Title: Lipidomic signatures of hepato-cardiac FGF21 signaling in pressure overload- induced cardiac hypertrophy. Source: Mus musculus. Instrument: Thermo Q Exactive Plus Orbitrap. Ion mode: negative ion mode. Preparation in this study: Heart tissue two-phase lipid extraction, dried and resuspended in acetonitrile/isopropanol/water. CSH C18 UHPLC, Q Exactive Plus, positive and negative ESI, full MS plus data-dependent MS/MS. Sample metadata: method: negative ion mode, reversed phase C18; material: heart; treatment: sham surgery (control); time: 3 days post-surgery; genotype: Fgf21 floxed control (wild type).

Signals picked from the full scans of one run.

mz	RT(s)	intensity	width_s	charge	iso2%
459.3276	795	9.3e4	28	-	-
941.4767	795	7.8e4	5	-	-
445.0320	795	7.3e4	56	-	-
445.0122	795	7.3e4	249	-	-
583.5337	795	6.9e4	3	-	-
545.0428	795	6.9e4	201	-	-
505.3331	795	6.5e4	26	-	-
489.0380	795	6.3e4	15	-	-
832.5872	795	2.7e5	4	1	-
695.5045	795	1.7e5	33	1	-
245.0042	795	8.6e4	19	-	-
957.6377	795	7.8e4	9	-	-
449.0070	795	6.8e4	17	-	-
157.8997	795	6.4e4	12	-	-
218.9880	796	1.5e5	25	-	-
692.5453	796	1.1e5	4	-	-
212.9973	796	9.0e4	12	-	-
180.9908	796	7.4e4	220	-	-
397.0113	796	6.4e4	58	-	-
612.5579	797	2.3e5	3	-	-
1211.7521	797	1.1e5	9	1	-
868.6082	797	8.6e4	11	-	-
349.0137	797	6.9e4	23	-	-
413.0259	797	6.9e4	96	-	-
1236.7545	797	6.5e4	10	-	-
803.6290	798	1.4e5	9	-	-
673.5743	798	1.3e5	5	-	-
348.9936	798	6.3e4	161	-	-
732.5562	799	2.0e5	5	1	-
850.5615	799	1.8e5	28	-	-
259.9011	799	1.7e5	8	-	-
243.8992	799	1.1e5	6	-	-
198.8636	800	2.0e5	8	-	-
712.5661	800	1.7e5	5	1	-
219.8323	800	1.3e5	8	-	-
161.9124	800	8.7e4	15	-	-
277.8749	800	8.3e4	6	-	-
401.8815	800	8.1e4	6	-	-
835.5336	800	6.5e4	20	-	-
215.8453	801	1.4e5	7	-	-
202.8564	801	1.2e5	7	-	-
199.8502	801	1.1e5	7	-	-
194.9879	801	1.1e5	91	-	-
212.9972	801	8.7e4	8	-	-
301.9560	801	7.3e4	5	-	-
190.8583	801	7.0e4	5	-	-
243.9529	801	1.1e5	7	-	-
953.5216	801	7.9e4	8	-	-
814.6426	802	2.2e5	3	1	-
928.6205	802	1.2e5	3	-	-
395.0155	802	6.6e4	14	-	-
872.6846	803	2.2e5	4	1	-
872.6399	803	1.8e5	10	1	-
877.4903	803	1.6e5	5	-	-
676.5895	803	1.5e5	4	-	-
640.5448	803	1.5e5	3	-	-
718.5615	803	1.4e5	6	-	-
986.6616	803	1.2e5	3	-	-
204.9886	803	9.5e4	99	-	-
876.4918	803	8.3e4	4	-	-
224.9952	803	7.2e4	304	-	-
960.6461	804	2.5e5	3	-	-
819.6617	804	1.7e5	4	1	-
828.4861	804	1.3e5	4	1	-
868.6446	804	1.2e5	4	1	-
894.6610	804	1.0e5	4	-	-
423.0082	804	8.4e4	100	-	-
303.0076	804	7.4e4	8	-	-
774.5817	805	1.8e5	4	1	-
226.9945	805	1.7e5	250	-	-
762.6027	805	1.1e5	10	-	-
926.5072	805	8.7e4	3	-	-
230.9879	805	8.2e4	21	-	-
634.5617	805	7.5e4	20	-	-
960.6706	805	2.1e5	5	1	-
927.5068	805	1.6e5	3	1	-
481.0130	805	8.2e4	73	-	-
583.5335	805	6.5e4	7	-	-
431.0163	805	6.4e4	71	-	-
874.6662	806	2.6e5	4	1	-
925.6640	806	2.2e5	4	1	-
878.5018	806	2.1e5	5	1	-
1005.6069	806	2.0e5	5	-	-
781.5851	806	1.9e5	3	-	-
704.5615	806	1.6e5	4	-	-
421.0122	806	8.3e4	52	-	-
904.5172	806	7.4e4	7	-	-
409.0311	806	7.2e4	61	-	-
790.5974	806	7.2e4	6	-	-
679.0589	806	6.6e4	22	-	-
797.6580	807	2.6e5	5	1	44
808.5868	807	1.5e5	3	1	-
822.6035	807	1.0e5	5	-	-
830.6090	807	9.5e4	5	-	-
483.0455	807	9.4e4	92	-	-
677.5455	807	8.8e4	9	-	-
565.0489	807	8.4e4	76	-	-
657.0566	807	8.4e4	20	-	-
347.0140	807	8.3e4	78	-	-
190.8874	807	8.0e4	35	-	-
168.9900	807	7.4e4	28	-	-
649.5149	807	7.1e4	7	-	-
365.0048	807	7.1e4	90	-	-
435.0276	807	6.8e4	170	-	-
331.0222	807	6.8e4	5	-	-
543.0274	807	6.4e4	4	-	-
990.7109	808	2.4e5	3	-	-
481.0300	808	7.2e4	67	-	-
629.0253	808	6.8e4	108	-	-
515.0518	808	6.8e4	94	-	-
345.0184	808	6.7e4	23	-	-
598.5172	808	6.4e4	13	-	-
863.6871	809	2.8e5	4	1	-
700.6106	809	1.2e5	3	-	-
501.0364	809	9.8e4	264	-	-
403.0217	809	8.2e4	64	-	-
174.9977	809	6.9e4	44	-	-
607.0591	809	6.9e4	5	-	-
389.0060	810	8.6e4	29	-	-
212.9965	810	7.0e4	4	-	-
903.5900	810	6.3e4	5	-	-
844.6437	810	1.3e5	15	1	-
533.0425	810	8.4e4	202	-	-
230.9868	810	7.6e4	23	-	-
271.0211	810	7.0e4	13	-	-
491.0342	810	6.6e4	134	-	-
686.5769	811	1.6e5	3	-	-
349.0135	811	8.1e4	33	-	-
401.0426	811	8.0e4	66	-	-
531.0268	811	7.4e4	65	-	-
277.0108	811	6.9e4	77	-	-
399.0105	811	6.8e4	15	-	-
182.9864	811	6.6e4	21	-	-
429.0175	811	6.3e4	4	-	-
152.9956	812	1.0e5	4	-	-
1009.5700	812	9.1e4	8	1	-
784.5879	812	7.8e4	11	-	-
850.6100	812	7.3e4	6	-	-
513.0191	812	7.3e4	27	-	-
665.0439	812	6.4e4	62	-	-
641.0447	812	6.3e4	9	-	-
903.5069	812	1.5e5	4	1	-
854.5029	812	1.2e5	3	1	-
974.6165	812	1.2e5	8	1	-
883.6928	812	9.9e4	7	1	-
220.9838	812	7.6e4	79	-	-
872.6181	813	2.1e5	3	1	-
769.6235	813	1.1e5	5	-	-
365.0248	813	8.8e4	227	-	-
559.0412	813	7.7e4	69	-	-
509.0244	813	6.5e4	65	-	-
816.5932	814	2.2e5	4	1	-
262.9953	814	8.3e4	80	-	-
353.0047	814	8.0e4	72	-	-
255.0262	814	7.3e4	57	-	-
335.0142	814	8.2e4	83	-	-
395.0155	814	7.5e4	3	-	-
222.8839	814	7.2e4	6	-	-
743.6084	815	2.1e5	4	-	-
870.6247	815	8.8e4	16	1	-
212.9971	815	8.7e4	4	-	-
230.9883	815	7.4e4	27	-	-
185.0022	815	6.8e4	228	-	-
217.0088	816	7.9e4	224	-	-
244.9853	816	8.1e4	252	-	-
1213.7677	816	8.0e4	6	1	-
190.9928	816	7.2e4	102	-	-
589.0319	816	6.5e4	57	-	-
692.4934	818	2.8e5	3	-	-
174.9550	818	2.0e5	323	-	-
750.5569	818	1.8e5	4	-	-
222.9995	818	1.2e5	237	-	-
469.0296	818	1.0e5	224	-	-
910.6560	818	9.7e4	5	-	-
391.0022	818	9.5e4	32	-	-
495.0288	818	8.2e4	81	-	-
187.1061	818	7.7e4	80	-	-
936.6713	818	7.5e4	7	-	-
563.0335	818	6.4e4	95	-	-
173.0020	818	6.4e4	8	-	-
159.9775	818	2.1e5	25	-	-
198.8636	818	1.7e5	11	-	-
1073.7421	818	1.6e5	3	-	-
369.0360	818	9.9e4	91	-	-
303.0076	818	9.0e4	84	-	-
505.0116	818	8.4e4	54	-	-
417.0173	818	8.3e4	97	-	-
238.9946	818	7.7e4	80	-	-
451.0029	818	7.5e4	69	-	-
471.0086	818	7.3e4	13	-	-
513.0361	818	7.1e4	26	-	-
601.0308	818	6.9e4	93	-	-
367.0037	818	6.4e4	13	-	-
968.6513	819	2.5e5	3	-	-
355.0204	819	1.9e5	256	-	-
670.6002	819	1.7e5	5	-	-
872.5129	819	1.6e5	5	1	-
1072.7386	819	1.4e5	4	-	-
921.5175	819	1.4e5	5	1	-
161.9124	819	8.7e4	8	-	-
726.5817	820	1.4e5	10	-	-
259.9011	820	1.4e5	11	-	-
308.9983	820	1.2e5	63	-	-
682.6003	820	8.9e4	6	-	-
202.8564	820	8.2e4	8	-	-
818.6297	821	1.4e5	4	-	-
186.9979	821	1.1e5	237	-	-
680.5763	822	2.2e5	3	-	-
742.5771	822	9.0e4	9	-	-
1383.8734	823	2.5e5	3	1	-
912.6717	823	1.9e5	7	1	-
257.0053	823	8.3e4	222	-	-
495.0090	823	6.5e4	26	-	-
440.9995	823	6.5e4	15	-	-
656.5568	824	2.3e5	3	-	-
160.9726	824	1.8e5	19	-	-
776.5727	824	1.7e5	3	1	-
618.5855	824	1.3e5	3	-	-
180.9884	824	1.2e5	151	-	-
437.0235	824	1.1e5	205	-	-
223.0195	824	8.1e4	26	-	-
245.0042	824	7.8e4	9	-	-
287.0127	824	6.7e4	85	-	-
415.0019	824	7.1e4	37	-	-
217.8777	824	6.8e4	3	-	-
243.8993	825	2.1e5	4	-	-
219.8323	825	1.1e5	3	-	-
243.9529	825	1.1e5	9	-	-
245.8948	825	1.0e5	3	-	-
199.8502	825	1.0e5	8	-	-
159.8927	825	8.9e4	70	-	-
1004.7271	825	8.8e4	3	-	-
727.5854	825	7.8e4	8	-	-
461.0437	825	6.6e4	18	-	-
907.6952	826	2.7e5	7	1	26
358.9954	826	9.9e4	47	-	-
633.0374	826	6.7e4	259	-	-
1074.7545	827	6.6e4	3	-	-
373.0110	828	1.6e5	79	-	-
993.6077	828	2.7e5	5	-	-
785.6454	828	2.2e5	7	1	-
785.6577	828	1.7e5	4	1	-
824.6195	828	1.4e5	5	1	-
298.9964	828	6.7e4	76	-	-
848.6391	829	1.2e5	6	1	-
212.9973	829	9.5e4	12	-	-
626.5487	829	9.4e4	10	-	-
782.6085	829	6.8e4	5	-	-
856.6239	830	2.5e5	4	1	-
1024.7395	830	2.2e5	5	1	-
874.6559	830	2.0e5	9	1	20
152.9958	830	9.0e4	50	-	-
751.5672	831	2.2e5	8	1	-
202.9389	831	2.0e5	82	-	-
669.5800	831	1.7e5	3	-	-
1050.7552	831	1.0e5	11	1	-
245.0041	832	6.8e4	6	-	-
860.6186	832	1.4e5	4	1	-
1180.7953	833	1.0e5	3	-	-
215.8454	834	1.5e5	16	-	-
287.9040	835	6.9e4	13	-	-
792.5828	835	2.4e5	4	1	-
1074.7546	835	9.0e4	5	-	-
858.6247	835	8.2e4	15	1	-
244.8971	837	2.4e5	11	-	-
786.6033	837	2.2e5	6	1	-
217.8777	837	1.9e5	11	-	-
720.5772	837	1.4e5	4	-	-
171.8842	837	8.2e4	11	-	-
760.5876	837	7.9e4	4	-	-
764.5722	837	7.1e4	3	-	-
597.0189	837	6.4e4	105	-	-
245.8947	837	2.0e5	11	-	-
820.6453	838	1.9e5	9	1	-
808.6243	838	1.4e5	4	1	-
277.8750	838	1.0e5	12	-	-
1055.7342	838	9.7e4	3	1	-
701.6063	838	7.8e4	6	-	-
956.6518	839	2.5e5	4	1	-
259.9012	839	2.0e5	12	-	-
243.9530	839	1.8e5	12	-	-
401.8814	839	1.7e5	12	-	-
190.8584	839	1.5e5	12	-	-
846.6607	839	9.8e4	10	1	-
859.6642	839	9.6e4	3	-	-
340.9411	839	7.8e4	11	-	-
988.6783	840	1.6e5	3	1	-
832.6258	840	1.2e5	6	1	-
192.8555	840	1.1e5	12	-	-
216.8798	840	7.3e4	12	-	-
704.6211	840	2.2e5	3	1	-
893.6686	840	1.6e5	3	1	-
202.8564	840	1.6e5	13	-	-
219.8323	840	1.5e5	13	-	-
782.6082	840	1.1e5	6	-	-
256.9065	840	9.2e4	12	-	-
900.6721	841	1.2e5	6	1	-
161.9125	841	9.9e4	12	-	-
219.8748	841	6.3e4	9	-	-
668.5767	842	2.8e5	3	-	-
746.5933	842	1.3e5	4	1	-
1018.7427	842	1.3e5	3	-	-
691.5682	842	9.7e4	6	-	-
212.9974	842	8.3e4	10	-	-
790.5882	842	7.5e4	2	-	-
285.0170	842	6.3e4	12	-	-
199.8503	842	2.1e5	12	-	-
806.6086	842	1.9e5	5	1	-
836.6188	842	1.8e5	4	1	-
962.6880	842	1.5e5	5	1	-
336.9937	842	7.1e4	73	-	-
221.8293	842	6.7e4	11	-	-
230.9884	843	7.4e4	38	-	-
240.9904	843	6.5e4	82	-	-
848.6964	844	1.5e5	6	1	-
885.7082	844	1.9e5	5	1	-
301.9560	844	7.3e4	15	-	-
201.9400	845	2.0e5	108	-	-
341.0045	845	1.5e5	235	-	-
455.0143	845	1.1e5	34	-	-
1034.7573	845	6.5e4	10	-	-
190.8875	845	6.5e4	59	-	-
1000.7392	846	2.4e5	5	1	21
799.6735	846	1.6e5	5	1	-
276.9917	846	9.3e4	137	-	-
890.6774	846	6.3e4	11	-	-
1007.6236	847	2.6e5	7	-	-
876.6826	847	2.6e5	8	1	-
862.6555	847	2.5e5	8	1	17
340.8602	847	1.1e5	6	-	-
271.0013	847	6.9e4	100	-	-
799.6611	848	1.7e5	7	1	-
405.0173	848	1.3e5	249	-	-
808.6240	848	1.2e5	6	1	-
321.0183	848	8.0e4	65	-	-
245.0043	848	7.6e4	7	-	-
537.0178	848	7.5e4	94	-	-
467.0143	848	7.1e4	214	-	-
220.8868	848	2.1e5	4	-	-
1026.7547	848	2.1e5	6	1	26
212.9968	848	7.5e4	6	-	-
385.0114	848	6.5e4	58	-	-
206.9417	849	1.2e5	108	-	-
473.0048	849	6.5e4	53	-	-
889.6750	850	1.5e5	14	-	-
463.0228	850	6.9e4	82	-	-
395.0155	850	6.7e4	71	-	-
245.0040	850	6.5e4	5	-	-
198.9410	851	1.7e5	107	-	-
467.0341	851	6.5e4	61	-	-
323.0140	851	1.6e5	235	-	-
771.6400	852	1.0e5	3	-	-
212.9973	852	8.5e4	10	-	-
1033.7492	852	7.6e4	4	-	-
760.6084	853	2.3e5	3	1	-
1076.7702	853	1.4e5	6	1	-
873.6436	853	1.1e5	14	-	-
804.6041	853	1.1e5	3	-	-
1102.7861	853	6.2e4	4	-	-
698.6314	854	2.6e5	6	1	-
812.6084	854	1.4e5	4	1	-
176.9971	854	1.4e5	64	-	-
774.6027	854	9.2e4	3	-	-
938.6871	854	7.1e4	5	-	-
399.0267	854	6.8e4	81	-	-
720.5252	854	2.5e5	3	1	-
778.5886	854	2.1e5	4	-	-
620.6016	854	1.9e5	3	-	-
218.9881	854	1.8e5	70	-	-
620.5914	854	1.7e5	4	-	-
497.0247	854	9.8e4	19	-	-
320.9983	854	7.5e4	105	-	-
411.0104	854	7.2e4	15	-	-
531.0270	854	6.6e4	81	-	-
543.0279	854	6.3e4	25	-	-
872.6402	855	1.8e5	16	-	-
826.6346	855	1.7e5	5	1	-
259.0012	855	1.7e5	256	-	-
617.0255	855	8.7e4	5	-	-
431.0330	855	7.9e4	51	-	-
207.0043	855	7.8e4	56	-	-
703.0415	855	6.8e4	5	-	-
245.0038	855	6.6e4	6	-	-
873.6796	856	1.2e5	3	-	-
846.6603	856	9.9e4	3	-	-
268.9858	856	8.2e4	258	-	-
483.0091	856	8.0e4	225	-	-
625.0500	856	7.1e4	68	-	-
1057.7499	857	1.9e5	6	1	33
876.6510	858	7.5e4	4	-	-
1084.7732	858	6.5e4	6	-	-
714.6084	859	9.7e4	3	-	-
682.5922	860	2.5e5	3	-	-
760.6085	860	1.3e5	4	-	-
804.6041	860	8.3e4	3	-	-
684.5879	860	7.6e4	3	-	-
862.7126	861	1.5e5	7	1	-
984.7447	861	1.5e5	5	1	-
226.9088	863	6.9e4	21	-	-
826.6353	864	2.7e5	5	1	18
